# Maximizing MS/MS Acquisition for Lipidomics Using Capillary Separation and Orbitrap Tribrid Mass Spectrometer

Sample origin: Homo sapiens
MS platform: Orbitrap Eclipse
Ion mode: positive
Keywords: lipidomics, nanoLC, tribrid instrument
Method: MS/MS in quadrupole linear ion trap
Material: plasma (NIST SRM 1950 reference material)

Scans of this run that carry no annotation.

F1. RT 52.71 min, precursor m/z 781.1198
184.1660;0.402
425.6990;0.213
467.8801;0.257
482.7590;0.221
509.9391;0.337
524.6711;0.418
551.9840;1.000
583.9681;0.703
588.1041;0.219
598.4310;0.357

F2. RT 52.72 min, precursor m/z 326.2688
56.9400;0.117
58.9860;0.267
71.0330;0.095
88.0221;0.096
88.9681;0.062
117.1050;0.091
120.9640;0.071
182.9461;0.066
241.9861;1.000
284.1340;0.085

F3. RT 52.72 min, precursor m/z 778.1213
386.7590;0.714
402.8970;0.269
428.8010;0.655
470.8221;0.769
512.9690;1.000
516.7120;0.423
528.8650;0.272
544.8240;0.696
580.9050;0.804
593.8561;0.417

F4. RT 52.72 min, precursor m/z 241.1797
54.9500;0.453
56.9901;1.000
69.0420;0.717
83.0291;0.775
84.9030;0.372
95.1020;0.568
102.0251;0.975
105.0281;0.495
121.1050;0.417
223.0901;0.721

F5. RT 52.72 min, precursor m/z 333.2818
56.9670;0.427
71.0480;0.422
95.1031;0.668
119.0830;0.608
123.0960;0.408
133.0360;0.759
149.0730;1.000
196.9951;0.852
297.3550;0.413
315.2450;0.505

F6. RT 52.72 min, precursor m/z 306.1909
54.9760;0.037
73.0260;0.059
88.1070;0.385
99.0711;1.000
113.1000;0.134
123.1061;0.064
194.1170;0.051
245.9161;0.054
264.0290;0.096
269.9751;0.042

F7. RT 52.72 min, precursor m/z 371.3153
73.0210;0.313
91.0790;1.000
92.9891;0.342
129.0490;0.365
147.0780;0.283
271.0430;0.291
286.9570;0.897
303.0460;0.227
355.1780;0.317
357.1190;0.454

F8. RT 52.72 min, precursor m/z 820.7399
86.0011;0.063
95.1260;0.067
123.0250;0.107
184.0280;1.000
521.2780;0.126
545.6720;0.073
547.5360;0.181
549.5680;0.176
575.5180;0.145
761.4670;0.097

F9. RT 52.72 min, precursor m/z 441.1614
58.9851;0.314
88.0440;1.000
98.9990;0.241
102.1330;0.384
352.9980;0.198
358.0091;0.166
371.4020;0.115
371.7470;0.191
372.0550;0.167
399.8020;0.137

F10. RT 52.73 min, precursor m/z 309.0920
56.9790;0.175
58.9961;1.000
109.1001;0.049
117.0730;0.092
122.9810;0.369

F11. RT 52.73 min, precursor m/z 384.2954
57.0210;0.239
59.0290;1.000
80.9720;0.158
88.0400;0.218
101.9420;0.130
117.0930;0.392
198.1740;0.159
202.1431;0.134
338.2940;0.371
356.6850;0.574

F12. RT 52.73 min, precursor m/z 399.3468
57.0070;0.188
88.0201;1.000
101.1191;0.136
111.0510;0.178
249.1171;0.156
267.1260;0.227
276.9890;0.140
356.8500;0.222
358.8830;0.120
372.9891;0.151

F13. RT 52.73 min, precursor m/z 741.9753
410.8851;0.322
425.8400;0.367
467.7600;0.204
494.8030;0.437
509.8160;0.565
536.9011;1.000
552.8080;0.161
576.8011;0.134
618.7830;0.421
619.1620;0.246

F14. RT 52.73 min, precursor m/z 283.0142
54.9121;0.101
88.0640;0.371
142.0540;1.000

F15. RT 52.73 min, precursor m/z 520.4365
73.9540;0.038
88.0820;0.154
102.1070;1.000
104.1011;0.145
133.0871;0.070
183.9840;0.307
264.2310;0.064
299.9501;0.045
502.0810;0.055
503.3690;0.049

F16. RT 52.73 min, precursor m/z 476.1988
88.0881;1.000
142.1140;0.917
222.1420;0.637
225.0751;0.629
227.0720;0.683
239.8640;0.753
242.0101;0.538
298.1060;0.695
302.0990;0.701
372.2600;0.842

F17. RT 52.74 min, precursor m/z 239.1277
44.9020;0.404
57.0170;0.253
72.9870;0.404
81.0980;0.151
89.0390;0.301
91.1180;0.533
102.0450;0.907
105.1230;0.346
133.0070;0.151
221.0390;1.000

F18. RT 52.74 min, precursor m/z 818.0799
184.0390;1.000
384.8260;0.347
468.9100;0.262
495.9160;0.193
510.8880;0.281
523.7081;0.194
525.8470;0.322
552.8361;0.243
553.2220;0.263
584.6810;0.187

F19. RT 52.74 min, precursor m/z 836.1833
184.0871;1.000
299.0861;0.109
357.0061;0.267
508.8430;0.135
523.8531;0.122
551.0230;0.238
551.5120;0.114
576.2990;0.137
582.9760;0.111
778.7010;0.138

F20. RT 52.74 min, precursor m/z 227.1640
54.9751;1.000
56.9761;0.030
73.0340;0.206
83.0510;0.517
100.0400;0.031

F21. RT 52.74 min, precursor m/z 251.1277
56.9870;0.136
58.9771;1.000
95.0601;0.084
99.0250;0.245
117.1431;0.044
120.0980;0.093
148.9900;0.280
153.0510;0.067
163.1411;0.046
233.1380;0.089

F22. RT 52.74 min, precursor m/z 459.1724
149.0820;0.609
167.1250;0.715
221.0430;0.586
222.0630;0.431
224.9830;0.713
226.0260;1.000
239.0460;0.531
240.1290;0.444
296.0661;0.423
299.0900;0.764

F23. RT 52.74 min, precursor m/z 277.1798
56.9450;1.000
121.1591;0.408
170.9791;0.344
174.9730;0.383
176.0801;0.422
177.9591;0.479
179.9000;0.345
218.0140;0.374
232.0361;0.362
236.0290;0.927

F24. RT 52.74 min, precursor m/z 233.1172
57.0460;1.000
58.9331;0.528
69.0350;0.256
121.1220;0.345
131.1040;0.271
135.0261;0.404
145.0461;0.284
177.9010;0.438
187.0181;0.375
215.0480;0.303

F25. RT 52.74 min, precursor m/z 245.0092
54.9701;0.578
56.9680;0.227
73.0191;0.194
83.0711;0.648
84.0110;0.519
99.0960;1.000
119.0550;0.388
160.9130;0.475
162.9610;0.457
217.1210;0.371

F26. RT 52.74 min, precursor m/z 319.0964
99.0130;1.000
104.9851;0.133
120.9081;0.717
148.9600;0.459
174.9081;0.136
225.0331;0.563
259.1980;0.182
290.7191;0.146
301.1471;0.141
309.1210;0.174

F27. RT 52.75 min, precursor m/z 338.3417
56.9701;1.000
97.0610;0.382
100.1331;0.487
165.0411;0.420
210.0661;0.386
213.2380;0.402
221.1391;0.359
227.1700;0.421
249.2500;0.421
277.1230;0.485

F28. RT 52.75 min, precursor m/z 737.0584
88.1240;0.172
102.1190;1.000
184.2240;0.066
427.7621;0.065
483.8960;0.068
512.0690;0.064
526.8810;0.092
542.8160;0.058
553.9451;0.406
585.9550;0.076

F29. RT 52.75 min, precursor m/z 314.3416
54.9720;0.901
56.9660;0.047
81.0281;0.446
90.9940;0.778
92.0490;0.432
99.0301;0.113
149.0011;0.298
150.0020;0.234
153.1520;0.051
225.0370;1.000

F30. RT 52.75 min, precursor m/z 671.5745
95.0340;0.514
121.9631;0.298
165.1780;0.273
303.1420;1.000
369.3260;0.362
459.0350;0.266
548.2541;0.811
556.6880;0.848
611.3380;0.261
636.5420;0.338

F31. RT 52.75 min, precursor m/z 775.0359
314.3550;1.000
315.3010;0.884
383.8580;0.327
440.7790;0.339
468.0020;0.311
482.8000;0.493
509.9441;0.764
513.8650;0.529
541.8411;0.631
577.9191;0.363

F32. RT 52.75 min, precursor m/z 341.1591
54.9301;0.153
56.9591;0.182
72.9441;0.756
81.0310;0.054
83.0190;0.047
91.0640;0.744
95.0731;0.054
98.9471;1.000
225.0991;0.053
324.9820;0.243

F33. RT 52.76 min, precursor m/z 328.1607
56.9680;0.059
73.0390;0.086
90.9650;0.072
99.0630;0.112
102.0991;0.049
111.1190;0.047
221.1000;0.825
225.0320;0.302
226.9811;0.051
239.0380;1.000

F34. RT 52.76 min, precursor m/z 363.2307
56.9900;0.322
101.8490;0.036
149.0360;1.000
251.1260;0.082

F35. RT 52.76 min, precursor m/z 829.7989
70.9880;0.040
81.1141;0.037
94.9630;0.040
184.0110;0.290
523.4830;0.323
570.5231;1.000
571.0300;0.042
577.6251;0.033
646.5360;0.067
763.4980;0.042

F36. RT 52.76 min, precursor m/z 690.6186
83.0620;0.079
95.1261;0.081
147.0910;0.210
175.2100;0.111
183.8460;0.089
184.1630;0.212
215.2230;0.074
243.1471;0.074
369.3640;1.000
570.4840;0.078

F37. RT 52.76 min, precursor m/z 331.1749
54.9630;0.079
57.0211;0.103
70.9901;0.061
92.0300;0.048
99.0320;1.000
117.0550;0.055
171.1070;0.061
228.9960;0.053
241.9661;0.056
271.1350;0.097

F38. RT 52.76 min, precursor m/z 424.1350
87.9930;0.046
99.0050;1.000
101.9910;0.056
132.9591;0.047
352.2500;0.058
353.3550;0.064
353.7640;0.131
356.7021;0.050
368.2681;0.038
381.7940;0.051

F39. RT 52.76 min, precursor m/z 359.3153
54.9291;0.061
57.0171;0.127
73.0480;0.062
81.0550;0.067
85.0250;0.068
97.0850;0.062
99.0301;1.000
100.0041;0.352
270.1660;0.134
341.3250;0.134

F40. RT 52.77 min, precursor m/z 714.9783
121.0600;0.744
383.7410;0.716
425.9230;0.923
440.9680;0.424
467.8990;1.000
509.9190;0.985
520.9561;0.402
541.8950;0.392
577.9170;0.576
605.1050;0.415

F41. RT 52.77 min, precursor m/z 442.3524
58.9370;0.849
59.9910;0.239
99.0410;1.000
100.0320;0.352
102.0051;0.655
317.1170;0.157
353.0850;0.508
356.7680;0.230
372.7141;0.235
424.4001;0.180

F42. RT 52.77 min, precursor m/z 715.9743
384.7480;0.311
441.7070;0.260
469.7850;0.480
494.9630;0.292
510.8050;0.360
511.8650;1.000
515.9000;0.343
564.7830;0.270
579.9011;0.278
607.1370;0.283

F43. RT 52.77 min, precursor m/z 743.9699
412.7020;0.494
427.7231;0.447
454.8040;0.465
469.7790;0.393
496.8361;0.492
511.8240;0.849
525.8671;0.206
538.9450;1.000
578.8370;0.240
620.8651;0.990

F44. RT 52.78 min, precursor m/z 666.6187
102.1180;0.106
123.0420;0.099
135.0970;0.138
147.1190;0.127
161.1160;0.086
189.0501;0.109
202.0560;0.085
369.3200;1.000
370.3351;0.177
371.4051;0.139

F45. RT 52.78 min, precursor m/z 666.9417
135.1000;0.058
147.0960;0.106
161.0310;0.103
243.1780;0.061
369.3741;1.000
416.7440;0.060
500.8340;0.103
515.9470;0.123
542.8300;0.154
624.8830;0.136

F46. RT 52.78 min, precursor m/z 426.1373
101.0490;0.376
102.0741;0.093
228.8591;1.000
246.9551;0.161
270.9420;0.210
317.7910;0.097
350.0630;0.092
356.0201;0.704
383.4270;0.112
383.8420;0.326

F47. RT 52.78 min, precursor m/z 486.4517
58.9730;0.378
60.0100;1.000
88.1221;0.637
102.0980;0.870
202.9750;0.090
356.9470;0.127
359.1821;0.095
374.8080;0.124
385.3751;0.078
402.3720;0.179

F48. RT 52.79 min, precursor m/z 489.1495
74.0801;0.231
105.0130;1.000
122.9950;0.348
203.2540;0.127
328.2210;0.130
401.1500;0.216
411.1490;0.586
418.9650;0.190
419.4770;0.174
433.1871;0.111

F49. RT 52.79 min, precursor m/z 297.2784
54.9421;0.332
56.9950;0.164
73.0260;0.234
81.0130;0.209
90.9680;0.178
225.0621;0.409
226.0540;0.143
227.0070;1.000
228.9671;0.133
283.1680;0.131

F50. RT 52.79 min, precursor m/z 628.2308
223.0880;0.787
225.1260;0.775
227.0600;0.782
239.1340;1.000
240.7931;0.801
295.1900;0.630
298.8791;0.636
342.3440;0.737
355.0210;0.625
371.2620;0.633

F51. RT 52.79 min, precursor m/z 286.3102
57.0251;1.000
70.9930;0.395
83.0250;0.239
85.0590;0.320
98.9691;0.325
142.0140;0.375
143.9910;0.258
167.2100;0.288
169.9830;0.222
216.8231;0.221

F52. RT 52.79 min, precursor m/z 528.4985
102.1161;1.000
103.1200;0.245
104.0811;0.146
183.9901;0.169

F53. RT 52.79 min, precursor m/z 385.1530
149.1040;0.229
167.0540;0.169
223.1630;0.254
225.0511;0.532
226.0230;0.216
227.0070;1.000
239.0981;0.239
241.0480;0.353
297.3080;0.147
301.0450;0.256

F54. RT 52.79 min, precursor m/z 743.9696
88.1051;0.359
183.9890;0.446
414.6650;0.549
429.6611;0.293
498.7980;0.746
513.7050;0.403
514.1330;0.375
540.5861;0.452
540.9020;0.961
622.9061;1.000

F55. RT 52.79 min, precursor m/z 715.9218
384.8530;0.835
399.7570;0.413
426.7910;1.000
441.8800;0.540
468.9030;0.799
483.8581;0.396
510.8680;0.770
514.7590;0.420
578.9800;0.765
606.0480;0.474

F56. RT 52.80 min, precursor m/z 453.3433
70.9940;0.064
88.0050;0.070
102.0500;0.413
209.2030;0.207
210.0670;0.243
227.2220;0.085
326.2661;0.080
336.1580;0.213
411.1080;0.148
435.2740;1.000

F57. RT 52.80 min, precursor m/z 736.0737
74.0760;0.151
88.0780;0.434
102.1181;1.000
103.0541;0.086
355.6710;0.092
383.7570;0.078
467.8150;0.156
509.7150;0.098
524.7531;0.096
551.8850;0.199

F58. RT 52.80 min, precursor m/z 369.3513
57.0011;0.191
71.0900;0.183
73.0601;0.357
91.0651;0.346
101.0981;0.463
111.0701;0.837
129.0260;1.000
147.0190;0.408
285.0320;0.532
355.1010;0.202

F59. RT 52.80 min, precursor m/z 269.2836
54.9271;0.310
57.0150;0.090
68.9531;0.057
81.1040;0.056
94.9651;0.034
96.9921;0.040
99.0770;1.000

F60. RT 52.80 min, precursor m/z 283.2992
54.9451;0.108
88.1180;0.367
142.0240;1.000

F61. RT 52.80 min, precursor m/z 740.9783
184.0250;0.611
409.7881;0.484
451.8230;0.382
493.9600;0.603
508.7320;0.771
535.8691;0.702
575.8470;0.320
617.9520;1.000
698.8810;0.292
723.3021;0.262

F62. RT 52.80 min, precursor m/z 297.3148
56.9590;0.132
68.9730;0.172
81.0710;0.167
85.0700;0.100
90.9530;0.246
224.9900;0.392
226.1300;0.099
227.0361;1.000
228.9610;0.134
283.0670;0.137

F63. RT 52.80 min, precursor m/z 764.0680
88.0210;1.000
325.6950;0.176
425.7390;0.180
483.3780;0.266
509.6711;0.170
512.9970;0.168
524.0260;0.189
619.5710;0.180
729.5021;0.202
745.1821;0.189

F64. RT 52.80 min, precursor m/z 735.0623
74.0390;0.759
88.0190;1.000
184.0260;0.480
354.7880;0.436
424.7900;0.729
466.9250;0.478
509.2150;0.421
523.9010;0.459
582.9620;0.631
656.7300;0.504

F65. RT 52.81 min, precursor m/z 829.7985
184.1320;0.829
523.3740;0.295
524.5231;0.317
570.5521;0.342
570.8781;0.103
571.1801;0.267
571.5430;1.000
601.2610;0.102
647.5730;0.588
650.6650;0.198

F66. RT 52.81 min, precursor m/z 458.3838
71.0060;0.192
127.1381;1.000
152.9360;0.335
165.1000;0.165
180.9870;0.194
203.1360;0.233
308.2700;0.344
357.3791;0.168
381.3280;0.161
418.2060;0.281

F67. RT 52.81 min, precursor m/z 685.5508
91.0390;0.051
220.9970;0.094
225.2260;0.101
285.0630;0.058
356.0800;0.064
358.9171;0.141
360.0850;0.220
428.9420;0.059
429.9341;0.083
570.5720;1.000

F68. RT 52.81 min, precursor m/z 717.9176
386.7111;0.343
400.7321;0.455
429.0200;0.326
486.0100;0.349
512.9810;1.000
523.8940;0.383
544.9150;0.331
566.0040;0.489
580.9960;0.390
608.0760;0.502

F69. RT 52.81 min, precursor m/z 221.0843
44.9390;0.039
56.9300;0.039
73.0591;0.234
75.0210;0.120
90.9950;0.177
93.0700;0.120
121.0520;0.037
149.0291;1.000
177.0400;0.045
209.0130;0.061

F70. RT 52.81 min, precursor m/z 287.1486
56.9581;0.310
69.0090;0.508
71.0000;0.209
98.9930;1.000
123.1361;0.228
124.9580;0.277
161.0710;0.334
227.1820;0.245
269.0740;0.225
271.0481;0.254

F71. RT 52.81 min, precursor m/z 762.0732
73.0580;0.087
88.1080;0.207
102.0920;1.000
183.9711;0.508
185.0310;0.142
255.0321;0.093
299.0461;0.073
405.0261;0.069
512.7491;0.085
628.5910;0.074

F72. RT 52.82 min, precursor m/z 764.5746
102.0510;0.257
184.0190;1.000
237.0820;0.034
346.8710;0.031
478.8080;0.039
521.2831;0.047
533.3400;0.031
625.7550;0.067
679.5400;0.108
713.5751;0.036

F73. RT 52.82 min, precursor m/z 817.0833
184.0851;1.000
185.1491;0.144
373.0910;0.064
384.1190;0.083
425.7660;0.060
441.2270;0.061
468.1251;0.136
531.1750;0.069
551.7340;0.144
584.2130;0.096

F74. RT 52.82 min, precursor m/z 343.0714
73.0110;0.775
91.0191;0.540
104.9950;0.547
163.0670;1.000
210.9741;0.201
227.0700;0.163
255.2581;0.314
282.9230;0.243
326.6920;0.243
327.1090;0.154

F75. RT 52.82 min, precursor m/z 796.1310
102.0771;1.000
103.0860;0.267
184.1480;0.287
514.1830;0.155
524.6271;0.057
528.7010;0.138
529.0640;0.064
555.9750;0.079
569.8671;0.068
664.3920;0.057

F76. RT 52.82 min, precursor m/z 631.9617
353.8130;0.339
357.0060;0.421
357.7350;0.756
423.7470;0.594
438.8070;0.240
441.6801;0.258
466.1911;0.245
480.9790;0.337
507.8880;0.484
550.0240;1.000

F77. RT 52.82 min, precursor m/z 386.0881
73.0070;0.226
149.9901;0.179
221.0220;0.279
222.0400;0.414
224.9491;0.931
225.9770;0.930
239.1160;0.359
240.1420;0.524
299.9120;0.299
357.7371;1.000

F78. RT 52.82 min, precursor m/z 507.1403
88.0590;0.281
102.1230;0.152
111.0600;0.115
123.0340;1.000
123.9720;0.147
239.0901;0.107
381.9970;0.591
395.9610;0.135
411.0381;0.105
412.4030;0.117

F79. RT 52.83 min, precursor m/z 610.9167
221.9370;0.173
239.1770;0.261
298.9660;0.181
354.9631;0.537
355.8230;0.614
356.1650;1.000
356.8110;0.278
468.8441;0.194
483.9300;0.259
510.9690;0.256

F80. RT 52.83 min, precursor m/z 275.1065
57.0630;0.189
95.0530;0.140
105.1141;1.000
107.1000;0.214
111.1080;0.115
121.0091;0.277
123.1171;0.158
149.1090;0.169
161.1160;0.185
196.9950;0.275

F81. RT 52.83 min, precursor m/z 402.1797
99.0350;0.275
221.1100;0.451
222.1390;0.529
225.0440;0.759
225.9581;1.000
239.0661;0.562
240.1021;0.574
296.0450;0.933
300.0620;0.324
314.0291;0.273

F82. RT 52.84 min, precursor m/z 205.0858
54.9610;0.236
69.0490;0.181
88.0200;0.249
114.8771;0.389
122.0890;0.368
123.9761;0.251
132.9700;0.819
148.9500;0.479
150.0750;0.729
177.9430;1.000

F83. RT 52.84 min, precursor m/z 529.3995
86.0690;0.050
88.0200;0.111
103.1330;0.940
104.1220;1.000
123.0420;0.091
184.0370;0.909
254.9961;0.034
258.1470;0.042
378.8281;0.048
511.3961;0.138

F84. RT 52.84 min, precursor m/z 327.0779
56.9650;0.082
72.9721;0.063
91.0770;0.065
98.9460;0.095
102.1380;0.043
221.0500;0.793
225.0380;0.333
227.1320;0.050
229.9330;0.032
239.1501;1.000

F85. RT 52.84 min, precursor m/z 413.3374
57.0290;0.235
71.0750;0.156
85.1120;0.116
102.1031;1.000
111.0220;0.251
129.0851;0.170
188.9891;0.110
295.1640;0.109
357.7881;0.242
385.8721;0.088

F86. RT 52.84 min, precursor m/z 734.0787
74.0281;0.256
88.0770;0.445
102.1310;1.000
184.1330;0.771
465.7720;0.284
507.1651;0.176
508.7450;0.189
522.9431;0.208
543.0851;0.224
641.9540;0.142

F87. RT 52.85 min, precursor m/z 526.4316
89.0561;0.534
100.1100;1.000
102.0750;0.377
133.0850;0.389
177.0500;0.146
326.9741;0.404
327.3200;0.179
359.7710;0.171
376.1081;0.163
406.7281;0.129

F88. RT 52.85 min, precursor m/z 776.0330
426.7550;0.660
441.7850;0.762
468.9410;0.937
510.9850;0.943
514.8720;0.534
542.8060;1.000
552.9900;0.592
578.9641;0.826
606.0590;0.596
715.8920;0.560

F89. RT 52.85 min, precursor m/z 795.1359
102.0260;1.000
103.1420;0.100
184.1190;0.116
425.8440;0.035
524.8760;0.074
551.9901;0.145
583.9670;0.037

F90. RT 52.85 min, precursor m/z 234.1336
44.9341;0.251
54.9440;0.175
71.0220;0.105
83.0250;0.179
111.0270;0.502
155.0150;0.802
173.0551;1.000
199.1940;0.140
206.0330;0.141
217.0291;0.796

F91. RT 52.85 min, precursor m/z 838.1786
102.0800;1.000
184.0520;0.103
384.6711;0.185
468.8430;0.279
469.2070;0.053
510.8230;0.132
525.8470;0.140
553.0420;0.272
584.9380;0.202
585.3100;0.100

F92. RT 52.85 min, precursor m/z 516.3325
88.0890;0.497
102.0900;1.000
118.9630;0.072
120.9400;0.063
327.3680;0.108
355.1521;0.049
417.7650;0.053

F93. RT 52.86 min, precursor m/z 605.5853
69.0700;0.112
81.0080;0.117
83.0450;0.141
97.0910;0.172
264.2111;0.130
299.3280;1.000
346.0360;0.100
346.4230;0.817
541.7281;0.103
570.6251;0.728

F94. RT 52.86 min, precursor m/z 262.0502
56.9310;0.093
98.9280;0.167
144.1151;0.081
158.8480;0.192
159.9380;0.363
173.0490;0.087
173.8751;0.138
174.9891;0.086
177.9550;1.000
190.0101;0.154

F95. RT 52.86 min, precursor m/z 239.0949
56.9250;0.199
68.9410;0.141
72.9800;0.310
88.9931;0.185
91.0761;0.144
102.0581;0.468
103.1030;0.261
142.0770;0.233
157.9641;0.163
222.0170;1.000

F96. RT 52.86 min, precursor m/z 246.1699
54.9910;0.370
69.0251;0.695
83.1060;0.434
97.0401;0.217
110.9690;0.352
114.9990;1.000
119.0760;0.219
129.0020;0.181
161.8840;0.208
186.0170;0.176

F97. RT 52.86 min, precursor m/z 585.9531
355.7830;1.000
370.8281;0.595
386.7291;0.329
397.6650;0.630
398.0820;0.327
439.8110;0.450
454.7600;0.215
471.8540;0.261
514.0070;0.436
555.8441;0.233

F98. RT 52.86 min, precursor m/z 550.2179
226.0950;0.042
239.2000;0.060
240.0680;0.071
241.1440;0.065
356.6530;0.261
357.1051;0.078
384.7510;1.000
426.8210;0.537
468.8340;0.327
510.9120;0.145

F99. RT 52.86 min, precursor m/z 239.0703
56.8961;0.367
72.9830;0.478
88.9780;0.404
91.0951;0.831
102.1341;1.000
105.0330;0.424
109.1000;0.198
122.9700;0.159
163.0680;0.195
221.0650;0.989

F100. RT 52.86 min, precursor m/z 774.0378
167.0431;0.259
220.9650;0.459
225.0050;0.684
238.9940;1.000
296.2410;0.249
298.8980;0.418
299.3210;0.242
313.0341;0.254
369.1100;0.347
755.0981;0.270

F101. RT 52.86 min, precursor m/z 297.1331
54.9110;0.171
56.9531;0.164
71.0180;0.085
73.0011;0.215
83.0960;0.084
91.0250;0.262
225.0681;0.339
227.0011;1.000
229.0990;0.092
283.0561;0.163

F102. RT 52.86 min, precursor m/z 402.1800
70.9440;0.449
102.0610;0.395
148.8911;0.668
223.9951;0.440
226.1220;0.406
226.9690;0.773
228.0020;0.970
240.0000;0.386
298.1190;1.000
302.1511;0.486

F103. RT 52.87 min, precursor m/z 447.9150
73.0550;0.315
98.9650;1.000
149.0580;0.448
208.8951;0.557
211.0481;0.426
320.9010;0.540
360.0360;0.301
360.8221;0.457
361.8170;0.427
362.2020;0.473

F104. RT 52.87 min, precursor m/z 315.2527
54.9501;0.507
56.9781;0.461
71.0080;0.420
91.0500;0.933
92.0250;0.462
139.0800;1.000
148.9740;0.766
185.1131;0.398
203.1220;0.904
226.2030;0.417

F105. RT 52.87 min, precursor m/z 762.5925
86.0650;0.033
184.0271;1.000
185.0400;0.310
186.0800;0.113

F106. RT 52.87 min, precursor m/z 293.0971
56.9160;0.084
58.9490;0.117
95.0191;0.052
101.0290;0.981
123.0421;1.000
149.0900;0.244
175.0440;0.060
196.9661;0.081
233.0260;0.063
237.2490;0.122

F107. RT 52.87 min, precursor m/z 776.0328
386.6860;0.301
470.9140;0.608
512.9691;1.000
516.7791;0.313
544.7480;0.239
545.0700;0.309
554.7820;0.260
580.7610;0.244
594.6080;0.218
717.9771;0.413

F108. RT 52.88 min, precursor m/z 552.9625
238.9290;0.042
239.9830;0.042
240.9870;0.047
356.7910;0.250
383.6800;0.061
384.8050;1.000
425.8990;0.049
426.7921;0.696
468.9460;0.398
510.9890;0.193

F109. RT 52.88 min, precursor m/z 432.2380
73.0040;0.113
73.9631;0.056
91.1010;0.055
98.9110;0.164
119.1070;1.000
135.0481;0.228
204.1101;0.053
360.0580;0.071
360.8841;0.063
361.8900;0.076

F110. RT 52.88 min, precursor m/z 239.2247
57.0170;0.239
58.9821;0.104
73.0220;0.323
89.0150;0.244
91.0370;0.526
94.9461;0.132
102.1350;0.810
105.0120;0.341
109.1110;0.111
221.1261;1.000

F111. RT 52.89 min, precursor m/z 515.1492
88.1131;1.000
89.1160;0.180
102.0800;0.084
121.0850;0.119
316.9241;0.059
356.8311;0.102
357.3541;0.045
384.6920;0.172
388.7770;0.055
421.1480;0.046

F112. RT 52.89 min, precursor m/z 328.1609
87.9780;0.044
98.9400;1.000
102.1200;0.081
174.9480;0.097
176.9230;0.061
221.1010;0.072
221.9881;0.207
225.9900;0.070
239.1050;0.108
240.0260;0.170

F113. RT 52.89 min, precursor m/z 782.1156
86.0131;0.049
88.0960;0.311
184.1190;1.000
426.8890;0.030
468.6820;0.039
510.9240;0.061
525.9030;0.060
552.6890;0.050
553.0640;0.167
584.9661;0.118

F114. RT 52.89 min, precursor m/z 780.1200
88.0950;1.000
102.0770;0.161
183.9760;0.725
508.9971;0.138
518.9521;0.230
550.9920;0.840
582.9421;0.485
597.2910;0.180
597.5990;0.402
721.3820;0.190

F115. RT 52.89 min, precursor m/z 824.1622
88.0701;0.957
183.8591;0.543
184.9240;0.262
426.8070;0.381
468.7580;0.405
510.8391;0.851
526.0110;0.888
552.9971;1.000
557.9691;0.324
584.9971;0.804

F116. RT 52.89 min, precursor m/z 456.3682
70.9800;0.296
73.9290;1.000
88.1250;0.488
103.1101;0.374
115.0440;0.576
212.8720;0.319
231.0890;0.568
232.2781;0.299
334.7850;0.332
358.4080;0.551

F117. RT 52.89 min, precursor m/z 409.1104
95.1040;0.220
100.9680;0.240
101.9670;0.166
195.0270;0.155
229.0710;1.000
270.9170;0.685
271.2390;0.397
271.7491;0.151
352.7791;0.347
357.1391;0.225

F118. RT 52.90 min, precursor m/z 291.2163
56.9771;0.328
58.9111;0.157
96.9881;0.114
105.0831;0.228
120.9940;1.000
123.1270;0.118
197.0370;0.282
213.0120;0.139
231.2091;0.151
273.1770;0.088
